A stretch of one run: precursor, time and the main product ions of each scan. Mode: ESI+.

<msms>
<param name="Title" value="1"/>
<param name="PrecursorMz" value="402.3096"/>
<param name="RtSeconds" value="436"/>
<mz>333.158 333.146 298.305 297.297 284.266 283.263</mz>
<ab>24 29 45 28 167 1000</ab>
</msms>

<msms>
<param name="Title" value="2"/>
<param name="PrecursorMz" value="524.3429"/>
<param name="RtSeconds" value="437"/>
<mz>506.393 335.274 303.204 302.206 301.200 236.150 221.146 181.117</mz>
<ab>202 209 176 427 1000 187 172 269</ab>
</msms>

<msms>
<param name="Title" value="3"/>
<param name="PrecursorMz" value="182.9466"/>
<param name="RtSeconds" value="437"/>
<mz>166.988 166.113 159.883 156.076 155.087 151.070</mz>
<ab>326 292 1000 270 303 270</ab>
</msms>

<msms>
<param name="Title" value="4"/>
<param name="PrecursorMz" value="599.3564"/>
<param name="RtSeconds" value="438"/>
<mz>427.285 391.263 317.180 287.204 247.170 222.157 221.153 203.143 165.091 163.111</mz>
<ab>80 56 72 116 189 149 1000 202 434 49</ab>
</msms>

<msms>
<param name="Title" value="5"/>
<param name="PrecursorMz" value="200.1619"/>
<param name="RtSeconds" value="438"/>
<mz>161.994 161.034 161.027 159.956 159.111 159.017 159.002 158.959 158.151 158.001</mz>
<ab>59 65 71 117 57 103 184 762 178 1000</ab>
</msms>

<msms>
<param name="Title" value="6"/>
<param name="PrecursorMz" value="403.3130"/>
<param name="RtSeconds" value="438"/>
<mz>333.150 284.276 284.264 283.263</mz>
<ab>136 72 140 1000</ab>
</msms>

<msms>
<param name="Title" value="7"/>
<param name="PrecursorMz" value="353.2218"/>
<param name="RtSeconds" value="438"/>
<mz>335.258 263.235 262.224 261.221 244.214 243.211 187.148 173.132 163.147 159.116</mz>
<ab>48 29 157 1000 30 186 50 82 53 51</ab>
</msms>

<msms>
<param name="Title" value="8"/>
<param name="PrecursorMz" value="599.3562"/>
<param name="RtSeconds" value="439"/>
<mz>427.288 391.264 287.197 247.168 222.156 221.152 203.141 165.090 163.109 157.100</mz>
<ab>70 64 97 182 125 1000 151 353 48 47</ab>
</msms>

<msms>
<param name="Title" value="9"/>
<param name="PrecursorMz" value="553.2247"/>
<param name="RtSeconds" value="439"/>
<mz>513.329 437.072 429.817 398.711 391.115 301.146 275.050 229.136 212.106 183.126</mz>
<ab>848 826 848 739 739 805 783 869 1000 761</ab>
</msms>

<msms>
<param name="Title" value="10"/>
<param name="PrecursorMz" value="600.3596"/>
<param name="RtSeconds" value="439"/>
<mz>427.284 391.268 365.248 287.203 247.170 222.157 221.154 203.142 183.117 165.090</mz>
<ab>55 53 49 102 147 118 1000 191 49 343</ab>
</msms>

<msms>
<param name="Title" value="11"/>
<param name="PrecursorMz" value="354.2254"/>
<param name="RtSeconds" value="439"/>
<mz>318.243 315.206 315.196 272.881 262.227 261.222 243.214 243.203 187.148 173.131</mz>
<ab>96 72 157 83 251 1000 228 71 105 110</ab>
</msms>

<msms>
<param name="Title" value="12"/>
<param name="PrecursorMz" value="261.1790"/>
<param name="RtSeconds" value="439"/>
<mz>261.179 244.178 243.213 221.128 221.118 219.936 205.047 175.143 163.155 161.129</mz>
<ab>451 365 585 631 1000 474 380 411 901 536</ab>
</msms>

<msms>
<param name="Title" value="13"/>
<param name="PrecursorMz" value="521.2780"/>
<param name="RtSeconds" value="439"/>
<mz>521.282 440.185 439.169 431.212 401.803 397.138 359.295 287.191 184.075 176.993</mz>
<ab>369 191 258 329 200 200 191 222 1000 342</ab>
</msms>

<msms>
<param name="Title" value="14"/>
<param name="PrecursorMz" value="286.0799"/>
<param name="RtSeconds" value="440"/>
<mz>271.156 268.297 245.885 244.995 244.094 243.881 240.231 228.103 203.921 157.100</mz>
<ab>437 672 664 622 470 954 1000 395 420 426</ab>
</msms>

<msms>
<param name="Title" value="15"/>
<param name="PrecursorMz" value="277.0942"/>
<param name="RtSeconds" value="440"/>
<mz>238.984 235.175 235.162 235.132 220.095 218.924 201.048 196.919 195.913 195.079</mz>
<ab>297 368 285 212 244 176 779 250 1000 199</ab>
</msms>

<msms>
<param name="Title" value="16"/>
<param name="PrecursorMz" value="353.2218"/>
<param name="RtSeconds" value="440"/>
<mz>318.239 316.225 315.202 315.186 311.236 262.226 261.221 254.866 243.207 187.110</mz>
<ab>352 232 1000 295 174 378 930 340 188 217</ab>
</msms>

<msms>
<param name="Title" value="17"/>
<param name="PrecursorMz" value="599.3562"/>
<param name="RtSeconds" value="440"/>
<mz>427.278 391.268 287.196 247.167 222.157 221.152 207.137 203.143 181.122 165.091</mz>
<ab>94 95 97 182 138 1000 93 227 85 479</ab>
</msms>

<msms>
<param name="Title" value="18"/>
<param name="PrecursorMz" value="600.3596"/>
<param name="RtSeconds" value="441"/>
<mz>427.282 287.206 247.173 247.164 222.157 221.153 203.144 183.115 166.094 165.092</mz>
<ab>108 158 150 186 143 1000 234 125 104 434</ab>
</msms>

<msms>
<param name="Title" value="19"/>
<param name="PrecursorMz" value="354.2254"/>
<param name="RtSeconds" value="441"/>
<mz>315.195 295.896 272.889 272.877 262.223 261.219 256.894 255.876 254.869 254.856</mz>
<ab>706 246 236 575 258 1000 261 282 490 366</ab>
</msms>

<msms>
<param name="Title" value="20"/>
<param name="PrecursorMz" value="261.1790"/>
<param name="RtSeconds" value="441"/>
<mz>261.183 247.223 243.215 221.120 219.997 219.985 211.935 197.140 191.181 191.105</mz>
<ab>758 445 510 630 483 722 481 1000 481 611</ab>
</msms>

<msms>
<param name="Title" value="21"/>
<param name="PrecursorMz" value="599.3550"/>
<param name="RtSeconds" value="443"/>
<mz>507.363 507.341 247.182 247.166 222.158 221.153 203.143 181.125 165.091 163.110</mz>
<ab>104 272 88 173 105 1000 181 101 424 97</ab>
</msms>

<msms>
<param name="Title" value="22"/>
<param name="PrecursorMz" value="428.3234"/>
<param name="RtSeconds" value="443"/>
<mz>324.325 311.294 310.282 309.278 305.109</mz>
<ab>20 107 183 1000 54</ab>
</msms>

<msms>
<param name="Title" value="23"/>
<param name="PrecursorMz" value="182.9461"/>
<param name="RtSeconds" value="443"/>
<mz>166.963 166.042 161.060 153.111 151.078</mz>
<ab>871 463 741 1000 704</ab>
</msms>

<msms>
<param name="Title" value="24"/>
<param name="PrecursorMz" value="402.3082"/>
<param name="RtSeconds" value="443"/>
<mz>284.268 283.263</mz>
<ab>150 1000</ab>
</msms>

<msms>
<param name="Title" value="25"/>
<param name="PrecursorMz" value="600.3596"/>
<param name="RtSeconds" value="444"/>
<mz>508.354 507.350 391.272 247.173 221.155 207.139 203.144 183.116 165.095 165.087</mz>
<ab>235 496 112 138 1000 159 245 140 166 233</ab>
</msms>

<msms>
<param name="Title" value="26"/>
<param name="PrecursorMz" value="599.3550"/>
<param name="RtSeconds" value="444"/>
<mz>507.343 311.130 287.199 247.169 222.161 221.154 203.142 171.118 165.093 163.110</mz>
<ab>257 228 80 107 125 1000 216 88 319 105</ab>
</msms>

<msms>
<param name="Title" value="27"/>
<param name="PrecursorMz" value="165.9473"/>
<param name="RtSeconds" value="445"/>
<mz>166.124 166.089 166.082 166.069 165.982 165.137 165.092 165.079 165.067 165.050</mz>
<ab>6 7 6 8 1000 5 5 10 34 11</ab>
</msms>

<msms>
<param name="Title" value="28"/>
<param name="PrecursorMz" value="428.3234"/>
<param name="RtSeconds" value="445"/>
<mz>324.330 311.292 310.282 309.278 306.126 305.109</mz>
<ab>34 158 167 1000 21 360</ab>
</msms>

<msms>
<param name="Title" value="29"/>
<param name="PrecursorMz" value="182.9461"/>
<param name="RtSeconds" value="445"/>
<mz>165.071 154.060 153.961</mz>
<ab>862 724 1000</ab>
</msms>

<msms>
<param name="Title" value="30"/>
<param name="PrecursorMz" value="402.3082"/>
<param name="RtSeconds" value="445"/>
<mz>284.268 283.263</mz>
<ab>178 1000</ab>
</msms>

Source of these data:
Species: Zostera marina
Study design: Eelgrass (Zostera marina) leaf surface and whole tissue metabolites were compared across extraction methods by LC-MS/MS to understand chemical defence against epiphytic yeasts. Surface extracts were obtained by C18 adsorption or isopropanol dipping, and whole leaf extracts by methanol extraction before and after surface removal.
Run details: method: UPLC-QTOF DDA MS/MS, 1 uL injection; extract: surface-free whole leaf, methanol ASE; material: leaf
Project: Zostera 171106 CDWpeak 150-1200mz
